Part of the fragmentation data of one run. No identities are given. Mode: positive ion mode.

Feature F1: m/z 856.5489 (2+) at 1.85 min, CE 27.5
307.264 (87)
255.275 (26)
221.515 (27)
177.112 (35)
137.936 (21)
136.556 (17)
133.086 (100)

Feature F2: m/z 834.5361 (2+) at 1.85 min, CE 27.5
1663.861 (26)
1104.270 (27)
902.892 (24)
573.949 (21)
558.688 (23)
398.077 (23)
307.264 (68)
296.474 (19)
277.773 (19)
239.107 (18)
182.430 (13)
177.113 (21)
162.982 (13)
147.708 (12)
133.086 (100)
129.967 (11)

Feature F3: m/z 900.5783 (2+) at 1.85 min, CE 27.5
1744.020 (29)
746.411 (27)
727.063 (28)
370.271 (26)
307.265 (69)
289.417 (20)
243.605 (20)
177.112 (33)
133.086 (100)

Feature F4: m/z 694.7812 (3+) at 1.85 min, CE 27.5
1726.149 (86)
1450.379 (93)
571.073 (81)
359.045 (100)
316.557 (68)
253.684 (55)
225.603 (57)
191.317 (51)

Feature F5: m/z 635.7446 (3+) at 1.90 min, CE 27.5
1198.395 (99)
944.090 (91)
942.449 (100)
347.273 (79)
324.553 (84)
245.058 (82)
241.074 (64)
158.940 (57)

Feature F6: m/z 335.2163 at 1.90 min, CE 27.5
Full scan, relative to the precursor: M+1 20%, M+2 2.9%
335.220 (100)
91.954 (1)
91.948 (1)

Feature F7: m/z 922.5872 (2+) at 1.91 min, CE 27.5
1774.492 (54)
1047.405 (55)
865.523 (42)
446.553 (37)
401.287 (37)
334.587 (42)
323.459 (35)
307.265 (100)
214.291 (31)
191.843 (28)
191.459 (26)
181.802 (31)
181.466 (30)
178.589 (28)
166.573 (24)
133.086 (88)

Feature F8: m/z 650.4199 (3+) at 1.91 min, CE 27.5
1782.780 (100)
602.358 (85)
466.719 (75)
400.442 (61)
370.683 (63)
321.275 (66)
302.986 (58)
270.413 (61)
253.118 (53)
250.396 (52)
185.363 (48)
169.416 (45)

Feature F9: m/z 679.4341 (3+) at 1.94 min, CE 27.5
1536.152 (4)
971.879 (3)
738.502 (4)
679.442 (100)
573.086 (4)
554.562 (3)
381.021 (3)
310.952 (3)
250.096 (3)
215.281 (2)

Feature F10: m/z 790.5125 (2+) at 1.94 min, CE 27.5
1283.193 (44)
1263.058 (34)
903.575 (40)
754.483 (63)
330.175 (34)
307.264 (50)
273.858 (30)
239.869 (28)
218.415 (28)
153.539 (20)
136.856 (20)
133.086 (100)

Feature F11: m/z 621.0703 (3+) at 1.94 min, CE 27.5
534.592 (100)
395.523 (95)
339.557 (86)
141.372 (60)
141.087 (58)
132.986 (59)

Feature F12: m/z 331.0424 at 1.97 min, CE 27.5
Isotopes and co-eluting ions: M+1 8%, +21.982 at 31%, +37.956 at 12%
305.068 (86)
287.055 (79)
269.046 (93)
257.039 (66)
243.065 (81)
225.056 (83)
189.924 (55)
91.951 (100)

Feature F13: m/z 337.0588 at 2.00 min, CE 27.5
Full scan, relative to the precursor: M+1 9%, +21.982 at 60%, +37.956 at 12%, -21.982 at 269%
337.063 (100)
328.734 (3)
279.057 (19)
247.068 (7)
233.052 (6)
221.088 (5)
217.057 (4)
204.025 (27)
203.078 (9)
178.009 (5)
175.046 (4)
138.128 (2)
138.052 (4)
132.004 (4)
91.952 (4)
72.982 (2)
65.954 (2)
63.018 (2)

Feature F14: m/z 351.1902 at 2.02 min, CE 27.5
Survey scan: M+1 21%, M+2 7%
307.026 (38)
236.221 (33)
235.041 (36)
205.922 (35)
201.117 (30)
91.950 (100)
74.908 (25)

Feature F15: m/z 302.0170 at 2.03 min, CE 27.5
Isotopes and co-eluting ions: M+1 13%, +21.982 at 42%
112.100 (100)
102.907 (20)
96.005 (22)
91.956 (26)
91.951 (99)
66.011 (19)
56.019 (18)

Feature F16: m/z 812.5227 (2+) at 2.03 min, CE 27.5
1082.835 (29)
325.527 (25)
325.274 (28)
323.259 (29)
319.068 (24)
307.265 (63)
257.879 (22)
202.337 (21)
182.288 (19)
177.113 (30)
158.356 (18)
133.086 (100)
130.678 (14)

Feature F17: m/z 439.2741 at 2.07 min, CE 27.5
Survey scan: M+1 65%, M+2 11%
439.279 (11)
221.111 (30)
219.175 (100)

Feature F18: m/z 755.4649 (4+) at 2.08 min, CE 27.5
2311.912 (10)
1663.920 (9)
1615.522 (10)
755.476 (100)

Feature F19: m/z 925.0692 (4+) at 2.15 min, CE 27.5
3147.458 (92)
2176.753 (80)
1350.888 (98)
827.187 (84)
591.887 (73)
513.320 (79)
389.301 (67)
342.407 (58)
309.280 (100)
307.262 (71)
273.921 (56)

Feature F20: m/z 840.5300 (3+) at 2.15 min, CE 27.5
1378.770 (40)
1021.628 (41)
917.905 (38)
331.175 (30)
309.279 (100)
307.265 (44)
231.516 (29)
179.611 (21)
177.113 (71)

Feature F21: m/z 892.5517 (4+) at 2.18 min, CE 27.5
1421.268 (59)
906.177 (55)
812.906 (48)
558.625 (51)
509.018 (59)
473.094 (45)
309.280 (100)
307.265 (63)
283.174 (56)

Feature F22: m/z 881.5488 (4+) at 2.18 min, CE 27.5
2543.195 (72)
2287.145 (66)
925.583 (69)
615.050 (63)
541.329 (52)
507.955 (53)
495.078 (54)
415.871 (50)
309.280 (100)
309.059 (45)
265.676 (35)
257.051 (38)

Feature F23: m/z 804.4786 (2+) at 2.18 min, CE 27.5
551.916 (16)
512.847 (15)
509.066 (16)
508.979 (27)
490.292 (33)
287.278 (11)
286.371 (10)
281.249 (15)
258.446 (10)
248.926 (12)
194.239 (9)
184.074 (42)
184.059 (10)
180.919 (9)
177.332 (9)
177.112 (14)
149.132 (7)
133.086 (100)
131.070 (9)
120.082 (8)

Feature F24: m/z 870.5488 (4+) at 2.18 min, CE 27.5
2084.681 (45)
1597.250 (41)
1128.985 (42)
694.117 (36)
465.703 (30)
381.587 (32)
327.204 (33)
309.279 (100)
307.266 (44)
302.195 (28)
283.176 (28)

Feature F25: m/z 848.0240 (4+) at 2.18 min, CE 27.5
2796.673 (94)
2578.912 (94)
2467.377 (100)
2156.180 (82)
2140.125 (82)
2023.647 (90)
1267.494 (76)
1194.624 (81)
1106.858 (68)
1101.086 (68)
1046.551 (88)
759.953 (71)
490.293 (100)
413.804 (63)
314.358 (74)
309.279 (78)
261.343 (57)

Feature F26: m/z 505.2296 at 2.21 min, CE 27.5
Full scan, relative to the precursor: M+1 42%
505.233 (84)
224.324 (46)
100.214 (42)
91.952 (100)
76.085 (43)
60.464 (36)

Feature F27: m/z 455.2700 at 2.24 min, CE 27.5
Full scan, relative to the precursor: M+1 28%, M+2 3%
455.274 (10)
237.106 (18)
219.175 (100)
120.081 (24)

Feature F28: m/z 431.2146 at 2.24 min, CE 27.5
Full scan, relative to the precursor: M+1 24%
431.218 (100)
387.193 (4)
303.209 (2)
285.243 (47)
211.208 (3)
180.837 (2)
146.982 (66)
134.005 (2)
91.950 (7)
85.115 (2)
71.086 (3)
57.071 (4)
52.927 (2)

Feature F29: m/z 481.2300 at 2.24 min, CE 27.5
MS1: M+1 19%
481.233 (92)
465.569 (25)
411.688 (24)
232.239 (21)
184.074 (71)
146.982 (100)
118.974 (22)
104.107 (38)
91.954 (36)
91.950 (33)
70.916 (23)
59.042 (21)

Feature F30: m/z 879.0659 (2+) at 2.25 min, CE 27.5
1547.320 (20)
593.510 (17)
411.047 (16)
325.275 (63)
309.279 (29)
307.265 (19)
288.085 (13)
177.113 (20)
157.088 (10)
133.086 (100)
128.839 (9)

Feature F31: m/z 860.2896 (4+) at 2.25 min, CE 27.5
793.111 (80)
309.282 (100)
281.248 (52)

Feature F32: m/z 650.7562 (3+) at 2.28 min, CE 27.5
1855.054 (100)
1425.993 (81)
983.039 (74)
849.019 (72)
412.189 (66)
285.177 (57)
243.283 (56)
187.366 (57)
145.548 (47)

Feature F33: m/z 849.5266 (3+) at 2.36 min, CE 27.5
2548.125 (30)
2387.770 (31)
1301.199 (30)
598.473 (22)
314.752 (20)
310.283 (21)
309.279 (100)
307.264 (28)
283.266 (23)
274.338 (19)
221.139 (19)
177.112 (68)

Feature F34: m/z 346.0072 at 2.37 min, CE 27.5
302.031 (100)
232.063 (41)
146.020 (27)
115.152 (28)
115.123 (52)
54.921 (24)

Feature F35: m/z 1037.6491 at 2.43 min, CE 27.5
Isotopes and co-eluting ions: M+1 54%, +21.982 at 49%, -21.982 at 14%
544.340 (4)
494.326 (13)
476.315 (4)
184.074 (100)
104.107 (25)
86.097 (5)

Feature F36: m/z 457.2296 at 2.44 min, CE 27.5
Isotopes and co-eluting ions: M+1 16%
457.234 (100)
334.696 (4)
311.258 (28)
302.346 (4)
153.123 (4)
146.982 (49)
123.958 (4)
106.869 (5)
91.950 (23)
72.018 (4)
66.017 (4)

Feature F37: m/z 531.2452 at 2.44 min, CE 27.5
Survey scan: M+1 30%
531.252 (100)
301.237 (12)
240.298 (15)
184.074 (54)
146.982 (75)
104.107 (28)
91.953 (26)
72.954 (10)
59.027 (10)

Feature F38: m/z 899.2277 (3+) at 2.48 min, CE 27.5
2685.834 (18)
2307.292 (16)
1771.721 (14)
1251.231 (14)
732.107 (12)
557.758 (13)
450.093 (12)
375.203 (13)
365.491 (10)
327.202 (23)
310.285 (19)
309.280 (100)
308.266 (24)
307.264 (89)
283.177 (10)
269.962 (9)
239.149 (15)
221.138 (11)
199.097 (9)
197.782 (7)

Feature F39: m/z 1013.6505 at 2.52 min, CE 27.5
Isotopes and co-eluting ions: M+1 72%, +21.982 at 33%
520.343 (6)
494.326 (15)
476.316 (4)
184.074 (100)
104.107 (27)
86.097 (4)

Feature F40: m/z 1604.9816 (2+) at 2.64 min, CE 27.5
2814.444 (3)
1113.424 (2)
1085.654 (7)
1061.657 (5)
936.568 (2)
596.473 (2)
566.323 (48)
558.359 (2)
543.329 (3)
542.324 (100)
542.241 (4)
534.357 (7)
507.249 (40)
483.249 (83)

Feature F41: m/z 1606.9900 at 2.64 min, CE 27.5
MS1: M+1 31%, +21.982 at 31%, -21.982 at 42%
571.464 (5)
568.328 (5)
567.328 (15)
566.325 (28)
544.339 (36)
543.326 (37)
542.323 (62)
534.354 (6)
526.334 (6)
520.337 (20)
508.254 (33)
507.249 (44)
485.257 (14)
484.253 (50)
483.315 (5)
483.249 (100)
475.179 (5)
313.517 (4)
284.606 (4)
278.912 (4)
251.672 (4)
205.043 (4)
196.778 (3)
184.074 (39)
182.751 (4)
146.982 (11)

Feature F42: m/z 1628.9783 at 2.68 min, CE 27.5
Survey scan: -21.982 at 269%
1520.390 (23)
819.584 (20)
630.535 (19)
566.323 (55)
542.322 (75)
507.250 (100)
483.251 (78)
478.567 (16)
355.626 (17)
340.198 (18)
196.568 (13)
163.260 (10)
118.557 (8)

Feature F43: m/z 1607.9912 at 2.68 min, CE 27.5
1472.899 (18)
1063.240 (16)
568.339 (15)
567.325 (16)
566.322 (17)
544.335 (34)
543.328 (28)
542.324 (53)
509.262 (27)
508.252 (21)
507.252 (34)
485.258 (25)
484.255 (48)
483.249 (100)
454.809 (14)
327.834 (12)
216.802 (11)
184.074 (35)
162.250 (8)
152.569 (8)
146.983 (11)
133.217 (8)
132.206 (8)

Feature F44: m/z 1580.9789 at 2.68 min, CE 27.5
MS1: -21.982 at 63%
543.326 (24)
542.324 (70)
534.356 (2)
484.254 (29)
483.250 (100)
337.275 (3)
184.074 (2)
146.982 (7)

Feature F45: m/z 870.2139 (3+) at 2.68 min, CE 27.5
2097.406 (4)
1543.128 (5)
1069.643 (4)
984.496 (4)
669.209 (4)
507.285 (6)
503.314 (4)
463.252 (4)
459.285 (4)
415.254 (3)
375.204 (9)
371.230 (8)
331.179 (6)
327.203 (9)
310.284 (12)
309.279 (100)
308.269 (9)
307.263 (25)
287.151 (3)
283.177 (10)
281.249 (6)
243.124 (5)
239.150 (10)
221.140 (7)
219.124 (5)
199.099 (4)
195.124 (7)
195.105 (3)

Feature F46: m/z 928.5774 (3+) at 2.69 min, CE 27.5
1199.754 (7)
1015.284 (9)
932.513 (8)
815.190 (7)
539.875 (7)
463.252 (8)
371.229 (7)
327.202 (11)
310.282 (6)
309.279 (100)
308.267 (11)
307.264 (32)
287.151 (9)
283.176 (8)
265.257 (5)
265.165 (6)
244.089 (5)
239.150 (8)
221.138 (9)

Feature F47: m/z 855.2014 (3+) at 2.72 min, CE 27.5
1623.679 (4)
551.306 (5)
538.852 (3)
507.284 (4)
503.308 (4)
419.231 (7)
415.253 (7)
375.203 (7)
371.230 (5)
349.184 (3)
331.174 (4)
327.202 (8)
310.282 (16)
309.280 (100)
308.267 (6)
307.263 (23)
287.149 (5)
283.263 (3)
283.176 (13)
269.978 (2)
269.138 (3)
265.734 (3)
239.150 (9)
221.139 (6)
199.097 (3)
195.123 (5)
177.113 (29)

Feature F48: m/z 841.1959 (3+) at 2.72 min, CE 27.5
977.161 (4)
508.637 (4)
463.258 (4)
461.377 (3)
415.257 (4)
375.205 (4)
372.242 (4)
371.229 (7)
327.203 (12)
310.869 (3)
310.282 (24)
309.279 (100)
308.268 (4)
307.264 (11)
287.149 (5)
283.265 (11)
283.175 (10)
243.124 (4)
239.149 (10)
221.139 (9)
205.933 (3)
195.123 (6)
178.115 (4)
177.994 (3)
177.113 (29)
175.096 (7)

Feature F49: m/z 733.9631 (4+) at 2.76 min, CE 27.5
1856.271 (6)
1680.698 (7)
503.303 (5)
463.257 (5)
419.231 (7)
400.937 (4)
379.376 (4)
371.231 (4)
327.201 (6)
310.284 (20)
309.280 (100)
307.265 (6)
283.264 (12)
283.176 (9)
243.123 (7)
239.148 (4)
218.110 (3)
206.285 (3)

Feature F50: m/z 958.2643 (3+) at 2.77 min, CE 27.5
606.484 (3)
573.182 (3)
507.288 (4)
463.252 (5)
459.282 (3)
419.229 (5)
415.254 (6)
371.231 (5)
327.203 (6)
310.282 (15)
309.315 (6)
309.280 (100)
308.266 (3)
307.264 (10)
287.150 (3)
283.176 (8)
243.123 (3)
239.149 (5)
221.139 (7)
219.123 (4)
201.112 (2)
199.097 (3)

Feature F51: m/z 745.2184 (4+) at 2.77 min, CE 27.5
935.294 (5)
601.650 (5)
509.351 (4)
409.409 (4)
407.678 (4)
331.175 (4)
328.398 (3)
327.201 (4)
310.285 (13)
309.279 (100)
293.222 (3)
283.264 (9)
283.176 (7)
239.151 (8)
221.140 (5)

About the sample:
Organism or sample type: Mus musculus
Acquired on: Thermo Q Exactive Orbitrap
Study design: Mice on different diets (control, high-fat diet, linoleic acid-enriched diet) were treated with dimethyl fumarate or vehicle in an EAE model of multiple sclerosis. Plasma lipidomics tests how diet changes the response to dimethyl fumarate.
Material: blood plasma
Treatment: dimethyl fumarate
Medium: linoleic acid-enriched diet
Run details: sample source: Plasma; chromatography: Reversed phase; Thermo Acclaim C30 (150 x 2.1mm,3um)
Project: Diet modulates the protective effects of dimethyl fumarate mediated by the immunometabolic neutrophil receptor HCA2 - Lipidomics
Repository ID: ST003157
